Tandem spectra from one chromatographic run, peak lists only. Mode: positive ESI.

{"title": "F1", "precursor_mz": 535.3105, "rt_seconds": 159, "mzs": [87.043, 89.059, 102.065, 111.073, 113.059, 124.079, 131.071, 133.085, 134.087, 144.076, 146.093, 175.095, 177.055, 177.112, 178.113, 188.074, 188.103, 221.140, 239.150, 251.081, 277.095, 283.176, 293.955, 302.990, 347.969, 348.981, 481.268, 525.287], "intensities": [8.3, 44.9, 10.9, 3.3, 5.6, 5.1, 4.3, 100.0, 4.5, 4.5, 3.6, 5.5, 3.9, 37.8, 3.3, 7.0, 5.8, 11.7, 3.6, 3.3, 3.3, 5.1, 3.0, 15.0, 3.6, 6.5, 4.1, 3.6]}

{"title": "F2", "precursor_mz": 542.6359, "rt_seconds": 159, "mzs": [89.060, 102.066, 133.086, 134.090, 146.094, 166.092, 177.112, 188.104, 199.096, 207.052, 221.139, 239.150, 251.077, 283.177, 287.150, 305.162, 331.177, 349.186, 393.213, 435.224, 437.240, 479.249, 481.266, 525.293, 540.968, 542.635], "intensities": [27.9, 11.1, 100.0, 9.6, 10.5, 6.0, 50.7, 5.0, 7.8, 5.1, 17.7, 5.3, 5.7, 7.3, 7.3, 6.0, 6.7, 11.8, 14.3, 6.7, 14.8, 7.1, 15.0, 17.1, 7.1, 13.8]}

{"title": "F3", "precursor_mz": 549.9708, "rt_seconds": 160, "mzs": [89.059, 131.069, 133.085, 134.086, 144.075, 152.061, 166.090, 174.072, 175.096, 177.112, 178.114, 188.107, 196.088, 199.094, 207.055, 210.117, 221.139, 239.150, 251.084, 283.177, 287.150, 331.173, 391.197, 393.208, 437.236, 479.255, 481.264, 525.288], "intensities": [16.9, 9.5, 100.0, 9.6, 19.0, 8.5, 11.0, 16.3, 12.7, 86.4, 9.7, 8.5, 8.4, 12.5, 8.4, 20.5, 18.9, 8.2, 9.0, 15.7, 8.1, 15.1, 9.8, 18.6, 9.2, 7.9, 12.4, 14.2]}

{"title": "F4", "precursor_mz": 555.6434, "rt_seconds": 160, "mzs": [89.057, 133.085, 138.031, 144.078, 146.094, 166.089, 177.113, 188.104, 196.084, 204.075, 210.115, 221.139, 251.082, 277.094, 283.176, 393.212, 479.251, 481.265, 525.288, 555.643], "intensities": [33.0, 100.0, 9.9, 39.9, 12.2, 26.5, 86.8, 19.0, 12.5, 9.7, 12.5, 30.2, 13.0, 22.1, 10.0, 16.8, 9.5, 11.8, 17.6, 36.4]}

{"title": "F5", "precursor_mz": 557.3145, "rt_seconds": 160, "mzs": [87.043, 89.060, 102.066, 124.081, 131.067, 133.086, 134.087, 144.075, 146.096, 166.090, 168.107, 177.112, 188.105, 199.093, 221.138, 251.086, 277.097, 283.175, 305.160, 375.194, 393.211, 435.223, 437.236, 481.265, 525.289, 555.307, 555.638, 557.312], "intensities": [8.4, 39.7, 17.1, 12.2, 6.2, 100.0, 14.1, 12.4, 8.8, 11.1, 7.0, 70.1, 10.6, 6.2, 25.6, 7.4, 6.5, 8.6, 8.4, 7.7, 18.1, 9.5, 13.3, 15.0, 11.8, 8.5, 6.6, 14.3]}

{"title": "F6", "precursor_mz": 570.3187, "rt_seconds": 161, "mzs": [89.060, 133.085, 144.076, 152.058, 166.091, 177.111, 178.116, 188.104, 199.095, 210.116, 221.141, 232.127, 240.115, 251.081, 277.097, 283.172, 525.290, 570.311], "intensities": [32.2, 96.0, 49.8, 16.2, 37.1, 100.0, 15.5, 36.3, 17.7, 13.4, 36.1, 13.8, 13.9, 17.8, 20.6, 12.9, 13.2, 81.1]}

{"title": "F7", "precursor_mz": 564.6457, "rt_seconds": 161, "mzs": [89.058, 102.067, 117.088, 131.068, 133.085, 134.088, 138.033, 144.075, 152.058, 166.088, 177.112, 178.111, 188.105, 199.095, 207.053, 221.139, 239.146, 251.078, 277.094, 283.177, 287.152, 331.178, 375.199, 419.229, 435.219, 437.237, 481.261, 525.293], "intensities": [17.5, 9.9, 5.9, 7.6, 100.0, 8.3, 8.0, 12.3, 7.1, 12.9, 54.5, 5.8, 16.5, 9.6, 6.6, 22.8, 6.4, 7.6, 8.2, 11.1, 7.0, 6.8, 6.8, 5.9, 7.0, 6.0, 6.2, 7.5]}

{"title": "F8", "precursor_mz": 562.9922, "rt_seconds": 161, "mzs": [87.042, 89.059, 102.066, 124.080, 133.086, 134.089, 135.101, 144.075, 146.094, 152.057, 159.100, 175.096, 177.113, 178.116, 188.106, 207.057, 221.139, 239.148, 243.121, 251.082, 265.165, 283.177, 331.172, 375.203, 437.241, 479.257, 525.298, 560.398], "intensities": [10.2, 22.1, 6.6, 8.1, 100.0, 6.1, 6.8, 11.2, 6.8, 5.5, 6.2, 7.0, 72.1, 9.2, 8.9, 6.5, 21.8, 5.7, 6.8, 5.9, 8.9, 16.4, 6.6, 6.0, 5.4, 5.4, 7.0, 5.9]}

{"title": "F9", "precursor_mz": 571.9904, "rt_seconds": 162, "mzs": [87.044, 89.059, 102.067, 124.081, 131.069, 133.085, 134.089, 144.079, 146.095, 177.112, 178.114, 199.095, 221.138, 277.095, 283.176, 305.158, 349.185, 375.198, 393.211, 437.239, 479.248, 481.261, 525.293, 551.308, 569.313, 569.979, 570.322, 571.987], "intensities": [8.8, 27.9, 11.6, 8.5, 7.9, 100.0, 12.2, 16.9, 8.0, 63.5, 6.9, 5.8, 17.9, 5.3, 9.8, 8.3, 12.3, 5.7, 16.1, 10.7, 5.5, 13.3, 13.3, 5.9, 11.4, 7.2, 8.2, 21.5]}

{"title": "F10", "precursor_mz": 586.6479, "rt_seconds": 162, "mzs": [89.060, 131.071, 133.086, 134.088, 144.077, 166.090, 177.112, 188.103, 199.097, 210.117, 221.139, 232.132, 251.082, 283.180, 375.204, 525.286, 558.021, 584.656, 584.990], "intensities": [35.4, 12.6, 96.1, 15.4, 39.8, 36.0, 100.0, 36.1, 15.0, 26.1, 32.6, 13.0, 15.4, 21.0, 12.9, 14.1, 53.0, 48.9, 63.6]}

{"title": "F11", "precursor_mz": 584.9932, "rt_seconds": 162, "mzs": [89.059, 102.065, 133.086, 144.078, 166.089, 177.113, 188.104, 199.093, 221.140, 243.120, 251.080, 277.097, 283.178, 393.215, 419.228, 437.241, 481.262, 525.289, 558.016, 569.312, 584.991], "intensities": [28.0, 9.7, 100.0, 35.5, 18.4, 60.5, 17.0, 9.2, 16.2, 9.0, 10.6, 9.9, 13.3, 13.0, 10.0, 7.4, 10.6, 9.6, 20.3, 10.7, 24.8]}

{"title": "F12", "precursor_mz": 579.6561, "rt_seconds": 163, "mzs": [87.043, 89.058, 102.067, 111.070, 117.091, 131.069, 133.085, 134.090, 144.075, 166.092, 175.098, 177.113, 188.103, 195.123, 203.127, 221.140, 239.146, 255.208, 265.166, 271.062, 283.176, 287.147, 331.169, 375.201, 437.234, 525.294, 560.384, 569.321], "intensities": [17.4, 45.5, 15.7, 6.0, 11.3, 5.0, 100.0, 6.3, 17.2, 17.2, 8.2, 85.4, 7.4, 7.8, 6.5, 29.0, 7.3, 14.5, 6.1, 7.9, 19.6, 7.2, 10.4, 4.8, 6.0, 4.5, 9.7, 7.8]}

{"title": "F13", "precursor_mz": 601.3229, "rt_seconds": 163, "mzs": [89.058, 133.085, 144.076, 166.091, 177.113, 188.105, 199.089, 210.118, 218.102, 221.141, 232.132, 251.082, 277.095, 283.173, 287.148, 481.266, 569.323, 595.330, 599.335, 599.669], "intensities": [18.2, 100.0, 29.8, 19.4, 76.7, 45.4, 10.7, 12.5, 10.6, 26.7, 17.7, 13.0, 12.7, 19.9, 12.7, 10.8, 11.9, 10.7, 41.8, 42.2]}

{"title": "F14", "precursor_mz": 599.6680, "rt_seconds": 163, "mzs": [87.042, 89.057, 133.085, 134.088, 144.078, 146.094, 166.091, 175.095, 177.112, 188.105, 199.093, 210.117, 221.139, 232.129, 239.150, 265.168, 283.179, 287.148, 331.168, 337.209, 375.199, 393.210, 437.236, 481.259, 569.316, 599.669], "intensities": [12.4, 24.4, 100.0, 9.7, 22.5, 16.6, 18.4, 14.8, 85.3, 19.0, 12.1, 12.8, 32.1, 10.9, 15.2, 14.9, 15.6, 10.8, 10.7, 9.7, 10.9, 10.4, 14.6, 13.6, 15.1, 15.6]}

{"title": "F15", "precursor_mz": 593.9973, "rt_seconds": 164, "mzs": [87.042, 89.058, 102.065, 117.089, 131.069, 133.085, 134.090, 144.074, 168.105, 175.094, 177.112, 180.101, 188.097, 221.138, 239.151, 243.124, 265.162, 283.177, 299.178, 300.182, 343.162, 344.171, 345.179, 346.193, 391.188, 437.239, 470.266, 471.272], "intensities": [7.1, 22.6, 11.7, 4.8, 9.9, 100.0, 7.0, 4.4, 5.8, 6.5, 45.3, 4.2, 4.4, 21.2, 8.5, 5.6, 4.6, 9.7, 11.6, 9.4, 5.1, 9.2, 14.5, 4.3, 4.3, 4.0, 23.6, 7.3]}

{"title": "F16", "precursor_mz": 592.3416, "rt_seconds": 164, "mzs": [87.043, 89.058, 102.067, 115.076, 124.083, 131.070, 133.085, 134.088, 146.099, 166.090, 175.095, 177.112, 178.120, 188.103, 199.091, 221.139, 239.150, 283.180, 285.164, 299.181, 300.184, 309.190, 343.164, 345.181, 393.221, 419.225, 470.269, 569.321], "intensities": [8.2, 42.1, 15.1, 8.4, 7.5, 9.5, 100.0, 18.1, 6.6, 10.9, 6.7, 54.4, 7.1, 6.1, 6.8, 12.0, 9.3, 9.3, 5.8, 26.3, 17.7, 6.3, 5.5, 18.5, 5.8, 5.3, 22.9, 6.0]}

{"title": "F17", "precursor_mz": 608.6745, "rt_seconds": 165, "mzs": [89.059, 102.068, 124.079, 131.069, 133.085, 134.093, 144.077, 146.095, 166.095, 177.113, 180.102, 188.104, 221.138, 222.139, 265.163, 283.182, 287.151, 299.174, 303.176, 309.188, 317.145, 330.100, 347.171, 419.230, 479.250, 481.258, 482.262, 551.305], "intensities": [30.4, 16.2, 5.0, 7.5, 100.0, 6.2, 7.7, 8.7, 6.6, 68.8, 19.4, 11.4, 28.3, 6.9, 5.6, 15.7, 7.3, 5.4, 13.3, 6.6, 8.9, 9.9, 7.2, 5.2, 5.1, 6.3, 5.4, 6.7]}

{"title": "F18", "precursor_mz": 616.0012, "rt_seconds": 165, "mzs": [89.058, 102.067, 124.081, 133.085, 134.088, 144.078, 146.093, 166.089, 177.113, 178.116, 188.103, 199.119, 221.138, 239.152, 251.082, 283.171, 287.145, 393.211, 419.231, 437.237, 481.260, 507.282, 525.293, 551.300, 569.321, 613.343, 614.341, 616.007], "intensities": [23.0, 18.4, 13.6, 100.0, 10.7, 25.0, 15.7, 19.6, 78.7, 10.2, 14.7, 8.2, 25.5, 8.1, 7.9, 12.6, 9.5, 10.3, 11.7, 13.6, 10.8, 10.3, 10.2, 8.4, 11.6, 10.4, 13.3, 32.6]}

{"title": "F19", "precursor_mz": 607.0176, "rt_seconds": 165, "mzs": [80.054, 87.041, 89.058, 102.066, 113.057, 117.092, 124.082, 131.065, 133.085, 134.089, 146.092, 159.099, 167.060, 177.112, 178.116, 180.100, 199.101, 221.142, 239.153, 277.098, 283.172, 283.198, 303.167, 317.151, 330.101, 358.195, 359.193, 435.215], "intensities": [5.3, 6.8, 22.6, 7.9, 7.4, 6.4, 6.2, 5.9, 100.0, 5.9, 8.3, 6.3, 5.3, 39.4, 11.3, 24.3, 9.4, 22.6, 5.0, 6.2, 12.4, 5.6, 10.9, 6.1, 11.5, 7.1, 6.7, 6.5]}

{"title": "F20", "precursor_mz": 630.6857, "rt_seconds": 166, "mzs": [87.042, 89.059, 102.068, 124.083, 133.085, 144.075, 166.089, 168.106, 177.054, 177.112, 188.102, 199.094, 210.116, 221.141, 222.142, 232.134, 265.167, 283.173, 287.146, 315.096, 393.215, 437.241, 479.247, 481.267, 525.287, 613.348, 614.343, 630.692], "intensities": [9.1, 42.4, 12.4, 10.0, 92.0, 12.2, 15.6, 8.7, 11.6, 100.0, 15.9, 12.6, 13.3, 25.4, 9.7, 10.8, 7.9, 12.1, 12.5, 7.7, 15.0, 15.8, 12.0, 13.6, 11.8, 14.3, 7.9, 10.2]}

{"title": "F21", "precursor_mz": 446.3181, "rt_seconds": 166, "mzs": [100.073, 128.070, 147.115, 156.101, 161.132, 255.213, 271.207, 273.222, 428.318, 429.322, 430.333, 431.338], "intensities": [2.6, 16.9, 2.7, 6.1, 6.5, 7.0, 5.3, 10.7, 61.4, 15.9, 100.0, 13.7]}

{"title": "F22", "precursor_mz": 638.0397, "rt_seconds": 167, "mzs": [89.060, 90.064, 102.066, 121.064, 133.084, 134.088, 137.060, 159.111, 165.057, 177.114, 178.117, 221.142, 239.147, 243.121, 251.125, 283.174, 285.165, 303.119, 308.050, 338.113, 351.085, 354.107, 367.121, 378.156, 463.252, 518.264, 602.025, 622.024], "intensities": [54.5, 7.5, 9.0, 7.1, 100.0, 6.7, 13.0, 7.3, 6.1, 52.0, 7.5, 26.3, 6.4, 6.8, 5.6, 19.2, 5.3, 5.7, 5.5, 5.2, 6.4, 6.0, 6.1, 5.4, 6.0, 5.4, 19.7, 6.1]}

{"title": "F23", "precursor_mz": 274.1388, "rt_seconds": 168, "mzs": [84.957, 94.061, 105.038, 105.066, 115.054, 116.050, 116.062, 119.050, 123.042, 131.034, 133.064, 143.050, 147.043, 148.050, 150.091, 151.100, 152.108, 159.114, 161.061, 163.070, 171.043, 172.045, 189.055, 190.060, 195.056, 208.007, 272.143], "intensities": [2.9, 3.7, 2.8, 3.4, 30.2, 2.7, 3.2, 5.0, 19.7, 4.1, 20.5, 16.6, 20.9, 5.6, 4.6, 8.9, 6.8, 3.1, 39.4, 4.1, 14.5, 5.1, 100.0, 21.0, 2.9, 2.8, 6.6]}

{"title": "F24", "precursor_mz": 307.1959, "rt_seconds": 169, "mzs": [105.068, 108.077, 110.096, 119.085, 122.097, 123.098, 126.091, 136.113, 138.093, 144.044, 164.106, 165.087, 167.097, 180.101, 182.118, 183.122, 247.182], "intensities": [4.2, 4.7, 4.6, 3.2, 58.5, 4.7, 5.4, 4.5, 2.7, 2.2, 12.0, 4.7, 2.2, 5.0, 100.0, 12.8, 17.8]}

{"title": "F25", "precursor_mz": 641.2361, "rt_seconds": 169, "mzs": [121.065, 133.085, 137.060, 145.067, 162.052, 177.053, 177.113, 188.071, 201.056, 233.058, 237.091, 265.087, 293.082, 297.111, 307.097, 308.101, 310.086, 323.095, 325.110, 326.113, 349.117, 351.088, 352.093, 380.117, 460.176, 462.190, 488.174, 602.018], "intensities": [8.8, 4.8, 9.0, 5.2, 3.7, 5.6, 6.7, 5.5, 14.4, 4.1, 4.4, 11.5, 12.6, 5.4, 36.8, 6.1, 4.8, 10.2, 100.0, 18.6, 4.8, 56.2, 13.1, 7.1, 4.7, 9.0, 5.8, 16.8]}

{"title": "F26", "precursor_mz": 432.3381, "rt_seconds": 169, "mzs": [112.073, 133.103, 135.115, 140.106, 144.099, 150.090, 159.116, 161.132, 162.135, 163.110, 173.130, 174.076, 191.089, 236.108, 253.076, 255.211, 256.213, 273.222, 274.223, 385.307, 412.320, 413.320, 414.167, 414.232, 414.339, 415.340, 416.338, 430.333], "intensities": [8.9, 4.4, 8.3, 4.8, 4.2, 4.5, 4.7, 33.5, 5.2, 10.3, 3.9, 4.1, 6.0, 5.7, 4.0, 33.6, 9.9, 49.3, 21.1, 10.3, 15.2, 4.3, 4.2, 4.9, 100.0, 30.9, 5.9, 7.7]}

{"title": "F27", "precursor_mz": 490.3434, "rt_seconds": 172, "mzs": [123.081, 135.079, 136.083, 147.081, 147.119, 149.095, 149.133, 159.118, 161.132, 162.138, 164.109, 173.135, 215.179, 253.193, 255.212, 256.214, 271.205, 273.222, 274.226, 383.297, 395.296, 396.301, 412.323, 413.327, 443.315, 444.321, 454.332, 472.341], "intensities": [3.1, 26.2, 3.3, 13.3, 3.3, 12.8, 2.6, 4.2, 30.7, 4.2, 2.4, 2.4, 2.7, 3.2, 34.5, 5.8, 2.3, 100.0, 24.4, 9.8, 7.5, 2.3, 30.1, 6.9, 18.7, 5.6, 4.0, 5.5]}

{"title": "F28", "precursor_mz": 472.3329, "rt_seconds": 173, "mzs": [95.049, 107.082, 109.066, 135.079, 135.114, 147.078, 147.119, 149.097, 159.117, 161.132, 162.143, 173.133, 197.127, 215.178, 232.074, 255.211, 256.219, 257.043, 273.221, 274.227, 283.238, 365.287, 383.296, 395.299, 412.323, 413.320, 443.316, 444.317], "intensities": [5.4, 7.3, 6.8, 36.8, 10.5, 21.0, 11.2, 20.8, 6.6, 56.4, 8.4, 7.6, 6.5, 5.3, 7.3, 46.8, 6.2, 12.3, 100.0, 19.2, 6.8, 5.9, 7.5, 9.7, 27.2, 9.9, 18.4, 7.1]}

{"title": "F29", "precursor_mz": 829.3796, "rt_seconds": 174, "mzs": [99.041, 137.068, 138.137, 146.060, 153.057, 180.103, 187.028, 222.157, 250.155, 251.164, 268.118, 282.113, 299.147, 309.125, 310.136, 310.192, 312.208, 338.191, 339.192, 344.179, 345.104, 356.198, 385.192, 471.263, 474.202, 723.357, 724.349, 826.368], "intensities": [3.7, 5.9, 3.5, 11.4, 4.7, 3.6, 3.7, 6.1, 100.0, 16.6, 3.5, 5.6, 4.6, 5.2, 4.0, 11.8, 7.0, 11.9, 3.6, 4.3, 4.9, 13.8, 3.5, 3.5, 6.7, 11.6, 4.1, 3.7]}

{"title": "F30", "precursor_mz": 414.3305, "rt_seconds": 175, "mzs": [102.091, 108.078, 112.078, 121.064, 121.100, 133.067, 147.043, 147.112, 151.116, 161.013, 161.109, 161.131, 164.081, 178.096, 199.127, 201.165, 209.076, 228.189, 239.069, 255.214, 273.215, 299.233, 347.197, 396.318, 398.346, 412.181], "intensities": [62.2, 38.3, 69.6, 65.0, 43.3, 38.3, 43.8, 35.5, 46.5, 35.5, 37.3, 100.0, 51.6, 35.9, 53.5, 36.4, 52.5, 37.3, 38.7, 47.0, 53.0, 53.5, 38.7, 49.8, 47.0, 37.3]}

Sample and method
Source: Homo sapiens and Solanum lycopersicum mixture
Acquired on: maXis
Preparation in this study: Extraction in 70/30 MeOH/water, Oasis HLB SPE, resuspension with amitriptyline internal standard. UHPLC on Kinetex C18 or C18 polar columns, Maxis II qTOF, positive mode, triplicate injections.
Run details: extract: 70/30 methanol/water, SPE Oasis HLB; material: mixture of human serum (NIST SRM 1950), human fecal extracts and tomato seedling extract; serum percent: 25
Title: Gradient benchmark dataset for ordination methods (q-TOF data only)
